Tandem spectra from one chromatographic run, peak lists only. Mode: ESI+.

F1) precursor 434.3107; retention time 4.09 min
+++ (above 50% of base peak)	376.2745, 389.3420, 417.3312
++ (15-50%)	416.3336, 426.4329
+ (below 15%)	308.1388, 315.8939, 323.0243, 324.9866, 349.0614, 350.3384, 377.2817, 388.2292, 403.1723

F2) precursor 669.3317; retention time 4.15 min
+++ (above 50% of base peak)	295.2666, 652.2347
++ (15-50%)	340.0327
+ (below 15%)	277.3371, 650.8417

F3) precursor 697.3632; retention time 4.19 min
+++ (above 50% of base peak)	323.3567, 680.4719
++ (15-50%)	340.0025, 679.8246
+ (below 15%)	305.3188

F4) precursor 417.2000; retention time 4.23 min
+++ (above 50% of base peak)	399.2686, 400.3521
++ (15-50%)	123.0640, 277.2078, 285.0379, 297.2230, 329.1599, 361.3620, 372.3157, 380.9944
+ (below 15%)	203.1762, 335.1385, 343.2831, 388.2234

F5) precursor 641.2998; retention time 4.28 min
+++ (above 50% of base peak)	267.3371, 624.2769
++ (15-50%)	340.0468, 623.4633, 633.0700
+ (below 15%)	560.2956, 581.6223, 622.4927, 625.1082

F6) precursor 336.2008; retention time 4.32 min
+++ (above 50% of base peak)	318.2481
++ (15-50%)	252.1910, 319.2735, 327.7356
+ (below 15%)	123.1581, 248.2392, 276.1607, 277.3003, 278.1956, 279.1993, 291.1321, 292.2177, 301.2992, 304.3087

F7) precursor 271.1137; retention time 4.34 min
+++ (above 50% of base peak)	253.1517
++ (15-50%)	139.0627, 140.1076, 156.1105, 171.1803, 181.1189, 183.1927, 195.1448, 197.0826, 211.0399, 225.2178, 235.1403, 239.1613, 254.1996

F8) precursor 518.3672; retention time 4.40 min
+++ (above 50% of base peak)	143.1173
++ (15-50%)	142.1584
+ (below 15%)	143.1617

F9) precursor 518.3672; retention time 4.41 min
+++ (above 50% of base peak)	143.0993
++ (15-50%)	142.1375, 501.3017
+ (below 15%)	509.7840

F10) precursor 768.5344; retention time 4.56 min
+++ (above 50% of base peak)	751.5847
+ (below 15%)	723.6792, 750.6234

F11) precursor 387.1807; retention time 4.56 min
+++ (above 50% of base peak)	105.0692
++ (15-50%)	255.1192
+ (below 15%)	181.0829, 183.0621, 195.0984, 313.1609, 331.1290

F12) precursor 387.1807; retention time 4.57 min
+++ (above 50% of base peak)	105.1003
++ (15-50%)	127.0224, 171.1309, 183.0598, 195.0882, 255.1821, 263.0813, 281.0906, 313.1740, 331.1450, 369.1716
+ (below 15%)	181.0710, 265.0852, 327.2810

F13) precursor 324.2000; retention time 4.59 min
+++ (above 50% of base peak)	255.1277
++ (15-50%)	152.0645, 192.9965, 211.1529, 267.1494, 279.1876, 289.2113, 306.2386, 307.2030
+ (below 15%)	209.1244, 251.1529, 253.2476, 254.2605, 278.2470

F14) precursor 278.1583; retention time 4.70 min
+++ (above 50% of base peak)	222.1199
++ (15-50%)	129.0910, 148.8478, 221.1170, 226.8564

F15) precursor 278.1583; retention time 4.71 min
+++ (above 50% of base peak)	215.1570, 260.1823
++ (15-50%)	181.1758, 204.2042, 243.1573, 261.2313
+ (below 15%)	115.0684, 125.1362, 143.1843, 169.2001, 174.2214, 221.1362, 222.1848, 242.2032

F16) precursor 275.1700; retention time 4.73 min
+++ (above 50% of base peak)	59.0108, 219.0929, 257.1970, 258.1635
++ (15-50%)	153.0796, 215.1983, 217.1997, 240.1959
+ (below 15%)	135.1465, 185.2068, 189.1929, 229.0938, 231.2161, 233.1540

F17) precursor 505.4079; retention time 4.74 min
+++ (above 50% of base peak)	130.1203, 376.2794
++ (15-50%)	475.2304
+ (below 15%)	433.2185, 476.2184, 488.2339

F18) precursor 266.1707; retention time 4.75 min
+++ (above 50% of base peak)	248.0718
++ (15-50%)	209.0829, 249.1295
+ (below 15%)	123.1588, 167.1017, 169.1920, 178.1788, 193.1612, 208.1224, 220.2234, 221.1582, 224.2295, 234.1736, 251.2533

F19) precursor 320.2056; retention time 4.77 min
+++ (above 50% of base peak)	303.1576
++ (15-50%)	113.1156, 185.1365, 227.0524, 245.1211, 285.1611, 302.2203
+ (below 15%)	97.0929, 123.0164, 127.0210, 139.0911, 235.1773, 267.2493, 274.1994

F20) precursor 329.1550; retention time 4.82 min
+++ (above 50% of base peak)	255.1242
++ (15-50%)	123.0677, 137.0495, 181.1067, 183.0731, 195.0934, 197.0729, 252.9961, 311.2165
+ (below 15%)	138.1484, 211.1628, 251.0660, 269.1842, 312.2226

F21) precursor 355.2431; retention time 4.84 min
+++ (above 50% of base peak)	195.0977, 241.1610, 285.1422
+ (below 15%)	165.1254, 277.1795, 309.2883

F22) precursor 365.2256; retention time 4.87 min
+++ (above 50% of base peak)	320.3196, 347.3539
++ (15-50%)	293.2646, 295.2632, 305.2241, 307.3275, 329.2155, 348.2980
+ (below 15%)	123.1570, 231.2513, 233.1774, 249.3145, 277.2621, 291.2202

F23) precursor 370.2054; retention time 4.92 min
+++ (above 50% of base peak)	353.2279
++ (15-50%)	177.1631, 265.1367
+ (below 15%)	89.0619, 133.0747, 221.1614

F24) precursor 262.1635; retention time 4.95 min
+++ (above 50% of base peak)	217.1077, 245.1076
++ (15-50%)	109.1484, 127.1651, 149.1391, 227.1918, 244.2306
+ (below 15%)	99.0478, 111.1294, 113.0857, 139.0623, 185.1438, 204.1635, 234.2467

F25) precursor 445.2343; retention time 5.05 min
+++ (above 50% of base peak)	181.0828, 195.0984, 253.1399, 313.1608, 445.2384
++ (15-50%)	123.0410, 137.0567, 139.0726, 183.0620, 237.1454, 239.1246, 255.1186, 313.1967, 371.2035

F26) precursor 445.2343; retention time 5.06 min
+++ (above 50% of base peak)	195.0800, 253.0782, 313.1460, 371.1529
++ (15-50%)	137.1127, 181.0553, 255.1737, 311.1236, 385.2225, 427.2227
+ (below 15%)	237.1919, 238.9987, 415.1367, 429.1274

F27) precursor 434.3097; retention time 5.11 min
+++ (above 50% of base peak)	376.3088
++ (15-50%)	416.3432, 425.8125
+ (below 15%)	249.7232, 293.9579, 315.7069, 371.3071, 382.1425, 388.3694, 389.2138, 404.4058, 417.2400, 426.4695

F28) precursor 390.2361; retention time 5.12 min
+++ (above 50% of base peak)	306.2141
++ (15-50%)	307.1427, 390.2334
+ (below 15%)	223.1056, 362.2717

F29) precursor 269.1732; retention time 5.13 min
+++ (above 50% of base peak)	165.1629, 209.1525, 269.1708
++ (15-50%)	95.0848, 109.1005, 123.1162, 137.0956, 139.0748, 153.0903, 163.1474, 181.0848, 205.1577, 233.1522, 251.1627

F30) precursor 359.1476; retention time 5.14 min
+++ (above 50% of base peak)	91.0535, 302.1848, 303.1881
+ (below 15%)	105.0329, 275.1762, 276.1777, 343.2238

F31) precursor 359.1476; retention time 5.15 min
+++ (above 50% of base peak)	251.0921, 267.0722, 302.1620, 303.1999
++ (15-50%)	91.0433, 126.9779, 145.0172, 249.0558, 341.1029
+ (below 15%)	97.0356, 105.0322, 219.0262, 231.0402, 271.0689

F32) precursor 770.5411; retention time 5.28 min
+++ (above 50% of base peak)	752.5983, 753.6556
++ (15-50%)	379.4458, 395.3453, 667.6710, 718.0850, 734.6998, 735.6921, 738.2441, 740.5148, 741.5750, 761.6228, 762.4437
+ (below 15%)	398.3794

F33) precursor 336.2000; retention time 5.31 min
+++ (above 50% of base peak)	252.1332
++ (15-50%)	140.1428, 318.1802
+ (below 15%)	273.1584

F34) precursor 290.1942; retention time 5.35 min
+++ (above 50% of base peak)	221.1643, 272.1914, 273.1589
++ (15-50%)	227.0613
+ (below 15%)	99.0751, 113.0995, 127.1621, 169.0822, 171.1250, 213.0526, 216.1492, 234.1924, 245.2379, 255.2552

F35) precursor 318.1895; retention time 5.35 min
+++ (above 50% of base peak)	97.0640, 99.0434, 113.0588, 115.0744, 157.0852
++ (15-50%)	95.0848, 102.0906, 111.0798, 123.0796, 123.1170, 127.0745, 137.0959
+ (below 15%)	99.0801, 167.1064

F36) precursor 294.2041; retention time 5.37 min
+++ (above 50% of base peak)	277.2268, 294.2072
++ (15-50%)	123.1120, 221.2231, 235.1651, 237.1725, 278.1614
+ (below 15%)	137.1510, 159.1368, 177.1409, 179.1456, 222.1516, 249.1721, 259.2280

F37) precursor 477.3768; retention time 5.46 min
+++ (above 50% of base peak)	102.1028
++ (15-50%)	376.1973
+ (below 15%)	209.1758, 255.1662, 271.0046, 377.2105, 403.2414, 419.2462, 459.2393, 460.3144

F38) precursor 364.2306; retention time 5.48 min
+++ (above 50% of base peak)	346.2395
++ (15-50%)	113.1140, 140.1838, 290.2711, 347.2039
+ (below 15%)	111.0870, 123.1269, 292.2557, 301.2380, 304.2594, 308.3467, 318.0634, 319.2277, 329.2177

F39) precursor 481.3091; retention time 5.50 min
+++ (above 50% of base peak)	387.2104, 405.1854, 423.3315, 464.3724
++ (15-50%)	123.1242, 157.1490, 214.9787, 369.2068, 463.3589
+ (below 15%)	353.3050, 393.2260, 421.2827, 449.2286, 462.6923

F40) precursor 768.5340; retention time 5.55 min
+++ (above 50% of base peak)	392.3901, 393.3132
++ (15-50%)	751.4601
+ (below 15%)	373.2562, 375.4550, 376.2787, 480.4369, 512.4863, 670.7523, 708.3100, 721.2980, 741.6388, 742.5062, 757.5209

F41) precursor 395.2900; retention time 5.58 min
+++ (above 50% of base peak)	378.2639
+ (below 15%)	311.2046

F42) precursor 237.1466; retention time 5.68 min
+++ (above 50% of base peak)	167.0669, 237.1458
++ (15-50%)	139.0721, 209.0799, 219.1371
+ (below 15%)	149.0591, 155.0669, 179.1057, 181.0486, 193.0850, 209.1502, 219.1738

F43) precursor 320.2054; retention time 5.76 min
+++ (above 50% of base peak)	303.2068
++ (15-50%)	185.1307, 227.1061, 245.1702, 285.0553, 302.3235
+ (below 15%)	99.1381, 113.0759, 125.1543, 127.1266, 139.1562, 195.1330, 235.1936, 267.1434

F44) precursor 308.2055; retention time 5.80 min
+++ (above 50% of base peak)	221.1002, 253.0901, 291.1905
++ (15-50%)	251.1587, 263.2041, 277.1534
+ (below 15%)	115.0196, 123.0931, 193.1848, 195.1829, 207.1445, 208.1504, 249.2177, 273.2372

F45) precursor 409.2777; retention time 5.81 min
+++ (above 50% of base peak)	391.2841, 392.2945
++ (15-50%)	293.2360, 349.2062
+ (below 15%)	123.1553, 292.1531, 309.2460, 333.2887, 335.2152, 336.2283, 351.3024, 363.2137, 364.3146, 373.3819

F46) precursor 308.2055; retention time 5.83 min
+++ (above 50% of base peak)	207.1119, 224.1384
+ (below 15%)	102.0907, 290.1891, 291.1702

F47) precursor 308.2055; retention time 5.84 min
+++ (above 50% of base peak)	207.0897, 290.2037
++ (15-50%)	224.1624, 291.1808
+ (below 15%)	140.1143, 208.1497, 225.1644, 250.2886, 252.2292, 253.1942, 266.2109, 272.1046, 273.2280, 276.2490

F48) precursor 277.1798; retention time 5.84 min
+++ (above 50% of base peak)	221.1164
++ (15-50%)	165.0539
+ (below 15%)	149.0592, 193.1217, 203.1175

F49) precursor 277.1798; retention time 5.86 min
+++ (above 50% of base peak)	221.1004, 259.1683
++ (15-50%)	155.1429
+ (below 15%)	137.1158, 149.0947, 165.0897, 193.0991, 203.0559, 217.2191, 219.1627, 231.1580, 235.1772, 241.2549, 249.1699

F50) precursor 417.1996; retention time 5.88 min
+++ (above 50% of base peak)	329.1745, 399.2899
++ (15-50%)	255.3011, 343.2272, 347.2835, 357.2843, 359.3117, 370.3106, 371.2039, 382.2349, 385.2542, 387.3155, 400.3368
+ (below 15%)	372.3332

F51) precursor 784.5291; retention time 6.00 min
+++ (above 50% of base peak)	409.2609
++ (15-50%)	393.3557, 599.5944, 754.9143, 766.6647, 767.5826
+ (below 15%)	577.7356, 688.7390, 692.0217, 723.5026, 726.6069, 731.6868, 748.9412, 749.6545

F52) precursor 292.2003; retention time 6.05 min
+++ (above 50% of base peak)	209.1068, 274.1996, 275.2126
++ (15-50%)	210.2330, 221.1200, 222.1438
+ (below 15%)	131.1096, 163.1769, 218.1293, 219.2270, 234.1422, 236.1157, 257.2845, 260.1896

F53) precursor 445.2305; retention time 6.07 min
+++ (above 50% of base peak)	313.1653, 371.2154, 385.2500
++ (15-50%)	255.1994, 327.2120, 329.2201, 427.3068, 429.0539
+ (below 15%)	197.1560, 239.1561, 253.2638, 387.2890, 415.2236, 428.2928

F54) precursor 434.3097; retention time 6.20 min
+++ (above 50% of base peak)	376.2773
++ (15-50%)	389.3104, 416.3117, 417.2075
+ (below 15%)	113.1402, 127.1513, 155.1722, 167.1950, 185.2024, 371.3714, 373.0982, 374.3869, 388.2378, 399.3545

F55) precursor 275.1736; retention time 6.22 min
+++ (above 50% of base peak)	219.0567, 257.1864
++ (15-50%)	153.1753, 215.2296, 229.1982, 247.2443
+ (below 15%)	149.0851, 189.1629, 201.2570, 203.1613, 217.1536, 233.1066, 239.2161, 258.1376

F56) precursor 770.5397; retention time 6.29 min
+++ (above 50% of base peak)	395.3243, 753.5953
++ (15-50%)	727.4451, 735.6902, 738.5255, 740.7983, 741.5067, 752.3881, 762.2915
+ (below 15%)	398.3770, 585.6144, 711.5900, 717.7844, 732.0309

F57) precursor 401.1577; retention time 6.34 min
+++ (above 50% of base peak)	265.1087, 383.1316
+ (below 15%)	118.9947, 201.0578, 300.1752, 329.1690, 345.1089, 384.1699

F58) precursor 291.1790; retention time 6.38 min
+++ (above 50% of base peak)	235.1097, 273.2313
++ (15-50%)	179.1054, 209.1612, 221.1878, 274.2380
+ (below 15%)	149.1138, 163.1349, 169.1348, 231.1282, 233.2326, 245.2337, 249.1939, 255.2955

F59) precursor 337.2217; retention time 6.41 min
+++ (above 50% of base peak)	319.2858
++ (15-50%)	320.2355
+ (below 15%)	191.1967, 195.2307, 221.1689, 253.1924, 263.3138, 267.2430, 277.1798, 279.1967, 291.1825, 292.2838, 301.3114, 309.2152

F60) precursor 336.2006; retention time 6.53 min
+++ (above 50% of base peak)	318.1787
++ (15-50%)	252.0809
+ (below 15%)	308.2163, 319.1181

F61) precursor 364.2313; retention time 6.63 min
+++ (above 50% of base peak)	140.1428, 346.2474
++ (15-50%)	280.1647, 308.1953
+ (below 15%)	224.1859, 292.2012, 304.2295, 347.2534

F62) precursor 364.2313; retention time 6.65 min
+++ (above 50% of base peak)	346.2283
++ (15-50%)	88.1086, 347.1580
+ (below 15%)	140.0993, 157.0982, 280.1794, 292.2007, 304.3529, 308.1577, 319.1719, 336.2811

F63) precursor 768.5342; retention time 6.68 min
+++ (above 50% of base peak)	392.2879, 393.2557
++ (15-50%)	376.2700, 751.4697
+ (below 15%)	293.2401, 309.3661, 375.4247, 377.2920, 467.3011, 671.2843, 738.6459, 742.1063, 750.3466, 759.5446

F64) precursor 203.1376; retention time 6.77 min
+++ (above 50% of base peak)	74.0977, 155.1056
++ (15-50%)	161.1773, 175.1145, 185.2332
+ (below 15%)	112.1274, 113.0981, 123.1450, 133.1744, 145.1216, 147.0715, 170.2010

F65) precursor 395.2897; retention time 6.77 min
+++ (above 50% of base peak)	378.2641
+ (below 15%)	149.0585, 279.1577, 308.1955, 310.2007, 311.2027, 377.2530

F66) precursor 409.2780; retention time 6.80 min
+++ (above 50% of base peak)	392.2386
++ (15-50%)	391.4520
+ (below 15%)	292.2022, 293.1917

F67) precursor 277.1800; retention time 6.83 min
+++ (above 50% of base peak)	221.0904, 259.1688
++ (15-50%)	155.0816
+ (below 15%)	149.0897, 165.0836, 193.0999, 203.0496, 205.1594, 217.1259, 219.0862, 231.0801, 235.2078, 241.2654, 249.2833

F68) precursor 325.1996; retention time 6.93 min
+++ (above 50% of base peak)	307.2366
++ (15-50%)	267.1423, 279.2011, 293.1237
+ (below 15%)	123.0595, 137.0829, 179.1541, 243.1385, 251.1714, 265.2651, 269.1219, 289.1993, 308.2472

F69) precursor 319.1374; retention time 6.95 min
+++ (above 50% of base peak)	273.0947, 301.1926
++ (15-50%)	249.1813
+ (below 15%)	149.1602, 191.2091, 221.2271, 251.0564, 259.1879, 261.2589, 263.2585, 277.2696, 283.3004, 291.2868, 302.1870

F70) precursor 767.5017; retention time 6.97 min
+++ (above 50% of base peak)	392.2418
+ (below 15%)	374.2689, 376.2482, 749.6452, 750.5646

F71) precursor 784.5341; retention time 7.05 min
+++ (above 50% of base peak)	409.3581, 754.9331, 767.6892
++ (15-50%)	199.1494, 398.3084, 407.3759, 408.3940, 599.5359, 731.8571, 745.5296, 749.6490, 753.3549, 766.8564, 775.9578

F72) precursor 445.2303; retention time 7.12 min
+++ (above 50% of base peak)	427.2166, 429.0903
++ (15-50%)	239.1798, 256.1924, 269.2243, 311.1064, 329.2615, 357.2198, 369.3715, 377.4059, 385.3369, 387.2274, 399.3817, 428.2946

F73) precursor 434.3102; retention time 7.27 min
+++ (above 50% of base peak)	376.2897, 389.2117
++ (15-50%)	388.1749, 416.3722, 417.2818
+ (below 15%)	111.0870, 157.1544, 269.2838, 283.0396, 359.3986, 371.3545, 374.4107, 387.2436, 399.3276

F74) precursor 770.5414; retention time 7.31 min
+++ (above 50% of base peak)	394.3862, 395.3177, 752.4334, 753.4753
++ (15-50%)	383.3482, 393.3273, 570.2380, 585.3741, 735.5208, 739.7634, 740.6182, 741.3237, 762.2835
+ (below 15%)	717.8345

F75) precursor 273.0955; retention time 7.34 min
+++ (above 50% of base peak)	213.0581
++ (15-50%)	255.1504
+ (below 15%)	203.0799, 245.1915

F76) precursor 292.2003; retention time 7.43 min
+++ (above 50% of base peak)	209.1446, 274.2382
++ (15-50%)	210.1420, 236.1427, 275.2330
+ (below 15%)	113.1367, 131.1461, 219.1519, 221.2353, 222.2268, 246.2318, 250.2418, 260.2397, 264.3256

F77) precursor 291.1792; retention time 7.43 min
+++ (above 50% of base peak)	235.0922, 273.2254
++ (15-50%)	169.1551, 179.1776, 221.1648
+ (below 15%)	149.0769, 163.1384, 209.1668, 231.1399, 233.1562, 245.1290, 249.1898, 255.2027, 274.1517

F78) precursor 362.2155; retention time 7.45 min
+++ (above 50% of base peak)	344.2370, 345.2080
++ (15-50%)	99.0778, 113.0378
+ (below 15%)	97.1116, 101.0679, 123.1575, 247.2311, 248.3065, 279.2667, 291.2856, 292.2559, 302.3301, 306.2273

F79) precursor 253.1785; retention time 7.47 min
+++ (above 50% of base peak)	149.0591, 164.0825, 253.1769
++ (15-50%)	149.1318, 177.1266, 193.1578, 217.1579, 219.1369, 221.1163, 235.1685
+ (below 15%)	109.1005, 135.0798, 137.0954, 191.1058

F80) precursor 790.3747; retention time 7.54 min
+++ (above 50% of base peak)	605.5472
++ (15-50%)	398.2388, 399.2425
+ (below 15%)	95.0848, 109.1006, 265.2510, 267.2664, 341.2993, 352.2828, 414.2340, 415.2397

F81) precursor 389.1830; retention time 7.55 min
+++ (above 50% of base peak)	105.0692, 106.0727
++ (15-50%)	342.2781
+ (below 15%)	107.0759

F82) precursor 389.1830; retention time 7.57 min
+++ (above 50% of base peak)	105.0774, 106.0825
++ (15-50%)	127.0528, 265.1279, 282.1414, 283.1473, 371.3001
+ (below 15%)	107.0942, 128.0237, 129.1175, 264.0841, 266.1741, 267.1421, 333.1456

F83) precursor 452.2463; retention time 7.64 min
+++ (above 50% of base peak)	113.0924, 434.3631, 435.2860
++ (15-50%)	97.1213, 99.0669, 111.1137, 123.1331, 136.9921, 381.3631, 393.3075, 394.3070, 407.3069, 418.2832, 443.5392

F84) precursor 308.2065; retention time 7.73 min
+++ (above 50% of base peak)	207.1524, 290.2417
++ (15-50%)	224.1657, 291.1518
+ (below 15%)	208.0962, 225.1183, 252.1085, 253.2683, 262.2733, 272.2316, 276.2000

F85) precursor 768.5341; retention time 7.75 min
+++ (above 50% of base peak)	377.2726, 393.3480, 394.2527, 752.6650
++ (15-50%)	317.2358, 359.2853, 376.3217, 468.4476, 569.5106, 653.3761, 697.5931, 709.4067, 711.4766, 751.5175

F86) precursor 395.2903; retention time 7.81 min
+++ (above 50% of base peak)	378.2640
+ (below 15%)	310.2005, 311.2031, 377.2570

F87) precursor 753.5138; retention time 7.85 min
+++ (above 50% of base peak)	376.2582, 377.2611, 378.2643
+ (below 15%)	133.0856, 168.1379, 177.1106, 277.2127, 278.2189, 649.6774, 753.5100

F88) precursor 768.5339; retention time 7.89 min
+++ (above 50% of base peak)	392.4247, 393.2869, 751.5987
++ (15-50%)	376.2191, 467.5726, 750.8265
+ (below 15%)	374.2728, 465.4113, 542.2137, 588.4866, 597.2681, 715.6553, 733.3819, 759.6830

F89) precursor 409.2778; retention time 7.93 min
+++ (above 50% of base peak)	391.2119
++ (15-50%)	351.2426, 392.2606
+ (below 15%)	210.2552, 277.0885, 279.1834, 307.2035, 335.2660, 349.3064, 363.2594, 364.2853, 373.3369, 377.2601, 394.2719

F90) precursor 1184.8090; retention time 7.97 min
+++ (above 50% of base peak)	1167.4681
++ (15-50%)	351.3063, 600.7336, 674.4136, 773.5836, 1105.8809, 1155.9298
+ (below 15%)	361.2448, 597.2769, 960.5488, 1053.4037, 1107.0127, 1124.4658, 1140.7921

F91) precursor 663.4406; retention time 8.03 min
+++ (above 50% of base peak)	603.4384, 646.4070
++ (15-50%)	607.4115
+ (below 15%)	551.3526

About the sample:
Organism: Homo sapiens
Mass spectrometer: LTQ Orbitrap Velos
Material: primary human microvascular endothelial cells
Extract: MPLEx chloroform phase (lipids)
Method: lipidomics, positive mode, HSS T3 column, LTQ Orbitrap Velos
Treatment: mock infection
Time: 12 h
Title: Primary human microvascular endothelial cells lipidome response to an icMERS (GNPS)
